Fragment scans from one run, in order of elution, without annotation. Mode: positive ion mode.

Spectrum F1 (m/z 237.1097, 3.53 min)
mz	Abundance
82.957	7631
125.951	4069
126.996	5256
151.087	4069
156.983	5085
175.145	8815
177.009	4408
177.091	10000
178.124	5427
194.945	6441
195.008	3559
195.094	4576
212.977	4237
222.081	5427

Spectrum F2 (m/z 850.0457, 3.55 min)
mz	Abundance
162.958	577
236.959	663
299.929	1583
359.944	626
451.955	1521
482.944	663
583.969	896
675.996	1313
705.400	601
768.466	589
807.925	687
808.000	10000
809.014	2147
850.046	1902

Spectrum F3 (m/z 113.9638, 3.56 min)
mz	Abundance
100.944	949
104.030	1277
113.965	10000

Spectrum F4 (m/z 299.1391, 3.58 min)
mz	Abundance
114.053	1025
121.101	1000
123.116	1525
145.007	1125
160.988	1025
192.104	1650
203.064	1000
204.800	1425
238.111	1400
239.118	1851
272.147	1050
279.241	1525
283.112	1324
299.137	10000

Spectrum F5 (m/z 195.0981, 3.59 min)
mz	Abundance
99.079	3636
113.938	5454
113.961	3068
134.063	3748
134.988	3523
135.043	10000
135.118	3748
149.074	4089
154.124	4659
168.932	2045
178.130	3407

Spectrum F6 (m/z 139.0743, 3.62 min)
mz	Abundance
79.020	1538
97.064	692
105.039	1230
106.882	795
120.025	897
121.076	436
124.010	1154
139.075	10000

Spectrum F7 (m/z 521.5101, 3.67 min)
mz	Abundance
137.953	1962
218.038	2727
239.031	2537
247.083	2106
248.911	2440
270.316	1866
401.105	2345
435.043	2057
439.768	1914
471.506	2345
498.493	10000
499.004	3635
507.496	5215
507.987	2345

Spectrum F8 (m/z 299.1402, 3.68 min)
mz	Abundance
133.071	1069
145.104	1243
146.979	1156
169.015	1069
212.131	1127
234.968	1473
247.035	1300
247.092	1243
248.032	1069
257.133	1156
265.832	1069
283.030	1156
297.240	1185
299.144	10000

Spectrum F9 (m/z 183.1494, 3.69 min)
mz	Abundance
84.958	1125
113.964	1937
114.103	917
114.965	750
123.014	792
124.078	979
130.967	896
141.958	1604
155.053	896
156.139	10000
159.969	2729
160.976	896
161.016	958
167.106	958

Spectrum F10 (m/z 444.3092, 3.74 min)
mz	Abundance
89.060	678
151.074	742
193.163	678
265.101	678
271.148	678
281.072	890
304.984	784
307.085	699
336.217	763
340.226	742
367.031	911
407.085	826
430.333	1334
444.312	10000

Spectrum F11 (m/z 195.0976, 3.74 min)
mz	Abundance
80.950	2446
93.074	2950
126.996	2087
129.074	2518
135.043	10000
137.055	2664
152.954	2592
152.973	2664
154.101	2015
156.929	2807
164.988	2446
168.116	2015
179.141	2087
195.101	6622

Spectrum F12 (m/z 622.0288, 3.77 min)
mz	Abundance
149.951	367
206.957	422
212.914	449
227.924	597
229.925	646
246.923	531
269.935	323
274.928	652
290.930	427
459.985	356
477.988	460
540.008	1364
558.024	361
622.029	10000

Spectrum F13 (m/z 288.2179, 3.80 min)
mz	Abundance
85.027	10000
144.963	3670
160.989	1942
167.004	2949
203.036	2662
213.037	2518
213.079	1871
220.028	2734
227.104	2302
229.146	3452
230.149	1871
243.014	1871
249.099	2158
261.186	1942

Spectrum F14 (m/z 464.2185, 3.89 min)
mz	Abundance
225.100	412
237.104	460
238.907	338
262.060	345
267.004	338
271.096	331
288.164	351
289.126	385
297.125	3906
298.129	818
316.140	419
344.166	770
439.250	392
464.220	10000

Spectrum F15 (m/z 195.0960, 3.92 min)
mz	Abundance
92.943	1931
113.963	1755
125.063	1755
131.005	1755
135.044	2866
137.989	1579
148.064	1755
152.115	2691
152.998	2340
169.012	2224
173.062	3042
179.103	2575
180.096	1404
195.098	10000

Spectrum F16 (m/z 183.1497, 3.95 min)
mz	Abundance
84.959	1245
97.969	1582
100.075	801
109.067	907
124.044	823
137.060	823
141.959	4978
143.995	907
156.139	10000
157.142	2573
159.967	3735
163.073	1076
177.976	2448
183.152	7573

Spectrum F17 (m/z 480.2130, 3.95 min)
mz	Abundance
141.090	2166
152.072	1812
159.119	2441
174.906	2086
180.107	1812
267.114	1654
287.131	2323
299.139	6299
301.121	2284
388.085	2362
406.369	1654
452.218	1771
478.205	2756
480.215	10000

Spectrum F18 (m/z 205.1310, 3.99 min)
mz	Abundance
99.086	1465
111.079	1465
136.083	1632
145.104	1298
146.100	1465
153.116	1339
160.118	1882
163.013	2008
163.116	4436
164.121	1715
178.122	4519
187.147	1339
188.075	1632
205.129	10000

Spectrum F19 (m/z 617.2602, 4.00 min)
mz	Abundance
161.976	4358
206.970	5044
212.923	6069
213.131	4272
233.921	4272
239.102	4443
351.956	5811
352.944	4956
359.165	4358
478.194	10000
479.201	4700
480.227	5298
481.215	6753
540.012	4700

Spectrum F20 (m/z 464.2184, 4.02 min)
mz	Abundance
116.013	666
143.090	615
236.135	602
252.135	563
297.123	2881
299.142	1370
317.126	845
333.178	602
335.013	602
370.023	730
410.111	602
417.038	883
461.876	602
464.221	10000

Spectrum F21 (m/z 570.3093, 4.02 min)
mz	Abundance
177.087	1938
240.972	1851
247.932	1674
353.176	7842
354.179	2952
393.173	2688
395.324	2732
412.325	3965
413.313	2908
427.986	1674
430.334	2114
510.280	2379
511.293	2776
570.313	10000

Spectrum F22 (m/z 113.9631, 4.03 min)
mz	Abundance
90.947	1199
103.030	599
113.963	10000

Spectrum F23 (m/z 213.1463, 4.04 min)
mz	Abundance
79.055	854
84.959	1281
131.931	742
141.023	922
144.001	1595
145.103	517
162.044	1281
165.997	831
166.033	854
170.981	629
193.001	539
195.135	652
196.991	584
213.146	10000

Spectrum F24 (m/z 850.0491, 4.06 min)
mz	Abundance
80.945	580
165.088	473
167.940	870
245.934	676
256.963	473
319.931	628
584.955	541
675.977	1111
743.162	493
807.937	734
808.000	10000
808.999	1092
809.669	473
850.047	2135

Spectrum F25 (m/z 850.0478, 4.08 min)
mz	Abundance
115.023	517
206.994	507
236.963	412
245.940	454
299.926	1024
432.939	539
454.295	464
471.959	539
675.970	475
778.310	443
808.000	10000
809.008	1816
846.291	464
850.053	876

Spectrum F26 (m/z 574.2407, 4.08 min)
mz	Abundance
142.940	7334
161.118	1200
235.121	1600
277.064	1133
289.038	1133
299.046	1100
351.139	1100
370.115	1766
382.060	1367
398.176	1934
412.029	1566
476.266	2100
477.271	1300
574.239	10000

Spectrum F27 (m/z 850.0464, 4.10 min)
mz	Abundance
182.972	592
225.926	576
227.118	656
227.923	1232
379.960	720
454.298	816
504.255	608
598.171	608
618.234	624
675.965	1088
808.003	10000
808.992	1824
809.994	944
850.049	2465

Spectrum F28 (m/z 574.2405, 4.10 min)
mz	Abundance
142.941	10000
144.937	1521
199.013	1613
298.965	1613
322.903	1659
330.955	1797
365.139	1705
407.100	1521
452.295	1797
454.293	3594
455.305	1890
476.281	4377
545.972	2120
574.236	3779

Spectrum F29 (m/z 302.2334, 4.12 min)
mz	Abundance
85.028	2903
124.987	844
139.074	1082
141.126	1477
170.982	871
176.973	844
238.980	976
243.156	2612
246.148	923
261.928	1029
265.076	1108
281.060	1293
283.128	871
302.236	10000

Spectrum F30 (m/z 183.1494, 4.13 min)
mz	Abundance
97.970	2783
113.964	3955
116.965	1501
123.044	1392
123.079	1794
125.130	1758
140.036	2051
141.956	4834
156.141	9487
159.968	3479
162.011	2600
163.071	1868
172.955	1758
183.151	10000

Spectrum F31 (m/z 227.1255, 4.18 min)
mz	Abundance
113.957	622
118.875	731
126.077	567
133.098	603
156.039	713
164.032	585
164.061	676
168.109	695
170.080	585
183.020	585
185.096	1426
209.105	603
213.156	567
227.125	10000

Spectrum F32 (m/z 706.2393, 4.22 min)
mz	Abundance
159.115	1997
161.133	1256
185.971	917
245.155	854
325.219	1332
327.234	2852
343.211	1947
359.202	1658
361.218	2173
362.217	1332
391.180	917
512.199	1797
530.205	1508
706.241	10000

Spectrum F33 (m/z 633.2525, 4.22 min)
mz	Abundance
200.097	1412
212.104	1666
226.083	1808
228.086	1921
241.138	1328
285.122	1610
345.146	10000
346.144	1864
347.133	1892
348.158	1526
444.708	1638
500.593	1356
532.781	1328
633.255	4153

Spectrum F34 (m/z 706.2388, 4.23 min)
mz	Abundance
151.984	1431
159.114	1157
169.099	810
309.218	1094
325.214	1167
327.231	4102
359.204	2386
360.219	894
361.220	2397
391.180	1725
512.205	1041
530.205	1556
644.019	1062
706.239	10000

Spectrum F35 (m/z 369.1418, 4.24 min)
mz	Abundance
176.929	646
177.090	830
223.042	830
240.004	886
253.138	812
255.131	904
275.022	664
277.055	756
337.117	10000
338.080	720
338.121	3486
353.256	720
359.025	646
369.147	6328

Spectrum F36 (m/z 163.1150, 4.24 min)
mz	Abundance
85.101	1851
89.041	3040
99.060	617
107.050	1454
121.034	2070
122.058	1190
124.978	1498
128.097	1322
140.029	2467
140.055	1454
145.102	2644
154.027	1410
159.940	705
163.112	10000

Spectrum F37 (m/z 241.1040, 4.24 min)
mz	Abundance
151.932	6721
152.066	5903
158.972	5903
159.969	4591
180.008	6230
181.083	7709
183.152	6885
185.990	10000
207.037	6394
210.040	6230
212.008	4264
225.047	4591
225.106	7212
238.961	4755

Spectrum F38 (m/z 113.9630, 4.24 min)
mz	Abundance
90.947	813
97.992	813
100.929	759
103.116	922
113.963	10000

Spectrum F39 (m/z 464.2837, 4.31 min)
mz	Abundance
145.103	1238
168.139	1238
177.136	1466
190.161	1564
201.163	1890
205.039	1302
243.175	1238
323.119	1433
339.227	1335
343.015	1531
417.054	1368
420.311	1368
446.297	1954
464.277	10000

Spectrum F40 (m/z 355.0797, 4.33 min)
mz	Abundance
121.065	836
126.943	862
136.126	1071
175.080	1097
198.960	1227
223.105	1018
224.932	966
240.156	1122
242.946	809
305.111	836
311.090	1384
312.259	1279
322.170	862
355.078	10000

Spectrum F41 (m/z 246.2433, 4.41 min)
mz	Abundance
98.988	941
102.056	1951
124.086	1847
160.087	1185
164.958	1533
165.131	871
166.864	1255
167.140	1150
174.999	1255
175.113	1185
204.060	1011
205.130	1289
236.125	1708
246.244	10000

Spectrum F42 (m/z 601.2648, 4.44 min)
mz	Abundance
107.073	1810
148.004	3018
227.122	1897
285.123	3879
297.119	3447
299.139	9697
310.916	1897
390.176	2673
398.955	2112
486.255	2759
504.291	3276
509.571	2069
583.279	2888
601.273	10000

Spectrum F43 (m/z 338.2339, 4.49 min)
mz	Abundance
87.036	580
121.013	690
135.118	753
229.020	753
256.905	627
258.944	533
265.031	549
280.998	1003
282.019	815
287.180	706
303.236	972
318.152	690
336.242	580
338.235	10000

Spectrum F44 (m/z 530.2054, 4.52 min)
mz	Abundance
105.071	1826
151.986	2023
245.156	2051
267.214	1573
325.209	2135
327.230	4634
343.208	1798
359.203	1798
361.224	3623
391.166	1489
392.182	1658
498.658	1489
512.195	6123
530.207	10000

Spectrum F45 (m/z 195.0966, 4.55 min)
mz	Abundance
85.943	1429
107.053	1276
135.088	2143
135.118	1225
136.045	1276
137.025	1837
137.099	1327
140.950	1735
154.054	2500
163.013	2552
168.100	1480
170.943	1989
172.978	1939
195.099	10000

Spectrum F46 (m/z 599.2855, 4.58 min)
mz	Abundance
138.053	865
211.087	986
212.128	1027
225.107	986
239.116	1608
241.130	1608
253.134	1689
285.128	905
296.123	919
299.142	10000
300.142	2487
303.132	1149
582.268	1487
599.293	5918

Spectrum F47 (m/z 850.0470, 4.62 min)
mz	Abundance
203.030	678
248.918	718
267.007	638
299.925	1223
315.180	745
318.116	652
369.155	638
383.951	652
411.935	638
451.950	851
675.974	970
689.082	905
808.001	10000
809.001	1383

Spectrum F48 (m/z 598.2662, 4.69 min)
mz	Abundance
145.106	2233
157.128	2634
225.107	3481
252.111	3481
269.126	2678
287.136	10000
299.145	2366
325.112	2322
407.182	2098
454.044	2233
501.464	2233
559.178	2098
581.249	2098
598.265	8838

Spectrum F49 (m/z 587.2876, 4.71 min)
mz	Abundance
241.133	1206
285.122	1178
287.142	1725
299.141	4475
300.144	2090
331.166	2188
344.177	1908
390.186	1416
404.192	982
462.194	1515
463.210	1641
568.245	2006
585.271	10000
587.282	4082

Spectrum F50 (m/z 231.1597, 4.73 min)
mz	Abundance
83.022	874
95.088	951
124.118	874
145.125	951
147.122	900
167.142	1260
185.154	900
190.023	1543
191.102	1234
197.140	1003
210.149	1028
213.152	2468
215.127	925
231.159	10000

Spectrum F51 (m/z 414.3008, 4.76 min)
mz	Abundance
107.085	979
149.134	1898
158.081	798
161.135	1476
175.144	798
177.135	798
201.165	1054
245.191	964
321.255	1702
337.252	828
339.268	1807
340.269	813
412.282	1160
414.303	10000

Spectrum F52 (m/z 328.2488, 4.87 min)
mz	Abundance
83.085	242
85.027	2686
119.084	235
155.018	214
169.062	228
178.076	278
230.017	228
261.011	228
266.928	242
267.276	249
269.187	420
286.972	285
298.046	214
328.250	10000

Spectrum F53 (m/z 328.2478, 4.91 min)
mz	Abundance
80.948	1232
83.085	1594
157.093	1268
161.023	1268
175.014	1848
194.864	1377
227.065	1123
243.043	1123
245.105	1666
247.816	1196
262.139	1522
286.951	1377
311.191	1123
328.251	10000

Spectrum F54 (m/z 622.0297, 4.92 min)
mz	Abundance
225.932	335
245.935	360
246.920	493
267.937	484
269.938	339
285.949	542
289.946	493
311.948	530
331.955	352
393.973	418
477.988	381
540.008	1333
541.003	431
622.031	10000

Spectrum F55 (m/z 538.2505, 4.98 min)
mz	Abundance
201.008	1086
265.100	1432
321.929	1260
421.503	1605
442.700	1185
448.205	1062
498.493	2346
502.226	2222
503.229	1062
504.228	1284
507.515	1260
520.250	1678
521.235	1704
538.253	10000

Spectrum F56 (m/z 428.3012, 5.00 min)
mz	Abundance
85.026	1351
121.100	1610
133.065	815
147.120	1193
203.145	994
214.163	716
229.185	756
305.134	775
324.237	735
329.264	775
330.063	735
333.144	716
352.053	914
428.300	10000

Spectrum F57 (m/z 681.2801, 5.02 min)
mz	Abundance
152.070	1109
198.148	880
222.046	880
262.088	822
267.111	1320
286.131	1415
299.140	10000
300.148	1587
351.131	937
411.155	1243
429.169	8032
430.166	3442
471.262	1224
624.001	898

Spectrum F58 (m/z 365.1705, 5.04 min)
mz	Abundance
124.005	500
135.078	514
185.116	600
197.144	729
215.052	514
219.174	743
245.063	586
249.971	557
264.994	529
265.084	1729
281.232	557
309.122	643
345.245	1071
365.172	10000

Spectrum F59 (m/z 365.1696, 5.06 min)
mz	Abundance
99.977	1309
146.983	1395
209.764	1628
210.116	1366
237.150	1599
242.952	1337
247.113	1511
255.167	1511
276.163	1337
327.237	2559
334.167	1221
342.143	1192
345.251	1628
365.169	10000

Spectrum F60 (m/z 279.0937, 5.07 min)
mz	Abundance
129.988	1059
149.009	714
153.068	837
168.954	837
173.051	837
179.003	1256
201.046	5615
202.048	1355
215.105	1626
218.856	714
219.058	2686
259.079	1331
261.154	1108
279.095	10000

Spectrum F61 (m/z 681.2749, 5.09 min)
mz	Abundance
124.042	1873
215.101	2042
255.151	2170
277.090	2852
295.163	1830
299.140	10000
303.164	1873
311.137	2170
429.122	2639
429.170	6807
430.185	1830
502.255	1915
568.012	1915
649.269	2000

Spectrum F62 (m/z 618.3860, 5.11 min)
mz	Abundance
85.028	1705
212.914	1293
246.921	1114
287.945	880
289.941	743
331.947	825
357.233	784
393.973	784
442.356	4194
443.355	935
455.988	729
540.011	1720
558.006	1266
618.387	10000

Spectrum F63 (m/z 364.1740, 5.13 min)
mz	Abundance
130.087	486
140.067	515
195.066	443
244.135	601
283.070	701
303.028	515
304.160	1301
305.166	815
307.181	472
315.981	572
316.160	601
345.143	544
351.224	544
364.173	10000

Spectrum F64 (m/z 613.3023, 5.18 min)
mz	Abundance
197.104	2507
212.131	2407
225.106	3076
227.119	4590
239.120	1812
240.125	2854
267.112	5361
296.132	2979
299.141	9331
313.154	3723
314.160	4417
596.277	6279
597.275	2184
613.295	10000

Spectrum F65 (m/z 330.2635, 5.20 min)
mz	Abundance
80.022	824
85.027	4651
95.088	952
113.061	1044
125.132	1245
183.118	861
202.984	1025
245.083	1190
265.097	769
265.218	1099
269.191	806
289.118	751
328.201	769
330.261	10000

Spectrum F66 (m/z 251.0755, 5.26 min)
mz	Abundance
111.999	1952
149.023	10000
168.000	2603
177.057	2473
195.015	5425
197.013	1887
202.997	2300
208.016	1931
222.027	3362
223.050	2734
224.047	2581
225.041	2646
232.049	2343
251.072	5010

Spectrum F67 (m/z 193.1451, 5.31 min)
mz	Abundance
131.035	4834
139.015	4724
153.063	4175
156.035	3955
157.036	3845
165.010	4395
167.023	4175
167.047	10000
170.045	3845
170.945	4944
171.048	3625
175.980	4614
179.057	5713
184.086	4834

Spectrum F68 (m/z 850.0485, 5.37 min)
mz	Abundance
130.104	999
227.923	892
228.910	999
248.916	802
286.035	817
344.197	817
367.162	1104
375.152	938
543.970	908
675.995	1422
808.003	10000
808.998	1028
829.196	892
850.061	983

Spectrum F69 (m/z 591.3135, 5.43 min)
mz	Abundance
163.000	491
180.105	981
199.022	2157
200.023	482
217.032	1735
285.156	448
301.158	1760
353.103	618
415.280	3298
416.292	516
431.252	465
433.295	1498
588.293	516
591.318	10000

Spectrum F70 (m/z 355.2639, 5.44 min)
mz	Abundance
135.116	9092
148.120	8989
149.132	7173
161.132	8789
173.133	7778
195.137	7979
201.167	9092
215.180	7173
229.192	6265
275.199	7778
304.146	7778
315.026	6265
319.108	5962
355.265	10000

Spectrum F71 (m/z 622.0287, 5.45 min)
mz	Abundance
149.975	384
226.925	390
245.935	390
248.911	774
266.930	428
274.940	403
289.940	588
291.945	511
331.942	461
331.964	416
475.993	1157
540.007	1329
558.008	646
622.030	10000

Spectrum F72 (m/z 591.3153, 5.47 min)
mz	Abundance
199.020	4087
348.182	1250
350.971	1453
358.284	1824
371.303	1621
399.329	1689
401.008	1453
415.279	7871
416.185	1554
433.288	1824
482.232	1284
555.949	1520
573.342	1791
591.320	10000

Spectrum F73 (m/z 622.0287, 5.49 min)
mz	Abundance
165.939	448
245.936	469
246.918	455
247.936	441
267.943	567
311.946	532
329.954	420
331.954	399
373.961	420
395.959	420
451.489	434
540.006	1758
558.019	483
622.032	10000

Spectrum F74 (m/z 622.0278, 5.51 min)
mz	Abundance
204.973	508
210.922	526
223.936	409
228.912	322
248.917	310
267.942	632
274.934	384
287.947	371
309.959	316
317.192	303
387.003	297
540.009	1300
558.025	328
622.027	10000

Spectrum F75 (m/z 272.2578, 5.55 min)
mz	Abundance
86.968	372
104.074	632
147.115	389
147.968	432
149.133	398
195.115	692
196.093	476
197.122	484
233.123	432
243.064	398
253.120	536
254.249	10000
255.250	372
256.269	381

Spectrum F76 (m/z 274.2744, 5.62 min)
mz	Abundance
83.973	564
88.079	709
95.087	463
113.059	695
123.112	492
157.020	564
157.057	666
189.069	622
196.043	622
233.041	897
254.245	478
256.264	521
262.142	478
274.277	10000

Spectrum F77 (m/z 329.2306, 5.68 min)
mz	Abundance
81.067	1276
82.950	684
85.065	610
120.973	924
164.936	629
181.123	684
208.076	943
213.170	758
214.963	758
228.974	924
269.062	684
270.144	758
288.970	943
329.230	10000

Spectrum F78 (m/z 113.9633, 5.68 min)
mz	Abundance
90.948	902
109.089	1608
113.962	10000

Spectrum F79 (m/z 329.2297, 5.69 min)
mz	Abundance
91.057	2466
140.898	1826
145.100	1873
152.074	1461
170.923	2101
177.010	1461
211.079	1506
257.137	1826
265.209	1461
289.095	2146
310.973	2146
312.254	2421
327.133	1598
329.231	10000

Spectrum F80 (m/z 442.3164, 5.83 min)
mz	Abundance
85.027	2815
93.069	1320
131.082	2375
184.950	1144
185.078	997
204.934	1027
221.189	1144
242.083	1936
250.944	1056
284.980	1056
359.255	1320
363.120	1173
379.251	1144
442.314	10000

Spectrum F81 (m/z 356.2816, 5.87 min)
mz	Abundance
85.029	2722
97.064	885
141.020	952
144.101	818
162.019	752
162.077	1084
177.165	1881
178.170	863
182.939	952
202.112	1151
272.181	1217
274.921	907
313.111	929
356.282	10000

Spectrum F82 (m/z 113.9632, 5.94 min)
mz	Abundance
90.948	938
113.964	10000

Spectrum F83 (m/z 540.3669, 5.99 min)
mz	Abundance
104.107	2922
124.997	988
184.074	10000
201.212	885
232.878	1049
362.926	926
369.025	967
465.145	1049
498.491	2284
507.494	1173
510.022	1440
522.383	1378
537.241	1934
540.362	8643

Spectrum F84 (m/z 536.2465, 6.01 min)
mz	Abundance
104.104	2222
214.162	4478
215.165	1650
224.088	1212
246.093	1549
249.027	1414
383.859	1212
416.205	4780
425.107	1582
425.943	1313
476.228	10000
479.243	2290
479.844	1616
536.243	9395

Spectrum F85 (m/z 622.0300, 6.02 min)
mz	Abundance
133.104	337
245.082	587
245.932	402
248.923	435
289.947	304
329.954	386
351.953	342
396.956	375
475.993	614
477.995	304
540.001	766
558.027	337
620.282	331
622.030	10000

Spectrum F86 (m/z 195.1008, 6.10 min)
mz	Abundance
81.071	1471
95.085	1698
105.072	1811
111.119	1547
119.019	1207
125.964	1509
135.046	3244
138.064	1282
152.078	1359
167.074	3019
168.074	1584
179.087	1320
181.093	1735
195.098	10000

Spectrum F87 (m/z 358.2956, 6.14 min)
mz	Abundance
77.007	1099
85.026	5732
130.055	1204
148.900	1021
195.116	1597
202.945	1073
230.031	1125
231.031	1073
245.085	1047
284.031	1073
299.222	1099
313.002	1519
333.041	1361
358.298	10000

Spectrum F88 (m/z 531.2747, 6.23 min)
mz	Abundance
91.055	284
118.087	652
119.085	10000
120.089	1279
133.064	978
135.078	289
243.106	238
263.129	887
307.118	427
397.201	495
415.213	225
531.277	2085

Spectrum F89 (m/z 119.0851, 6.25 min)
mz	Abundance
91.055	1188
96.032	1023
105.039	396
113.965	1188
114.041	1188
119.088	10000

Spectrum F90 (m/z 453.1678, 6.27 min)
mz	Abundance
143.933	2146
170.041	2000
173.133	3513
193.017	2146
203.019	2390
215.178	1757
309.095	2146
329.166	1902
388.079	1805
409.190	2146
415.176	2048
424.741	1708
430.898	1757
453.171	10000

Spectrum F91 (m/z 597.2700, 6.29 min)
mz	Abundance
194.027	1578
235.093	1191
237.103	1469
241.179	1357
251.124	1357
253.144	1718
279.108	1578
297.118	3574
299.146	1912
311.142	4514
373.067	1606
385.096	1329
419.306	1219
597.274	10000

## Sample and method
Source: Homo sapiens
MS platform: maXis 4G
Preparation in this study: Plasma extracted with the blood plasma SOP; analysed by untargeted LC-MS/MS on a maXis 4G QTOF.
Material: blood plasma
Clinical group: liver cirrhosis
Title: Nobel twin study blood plasma
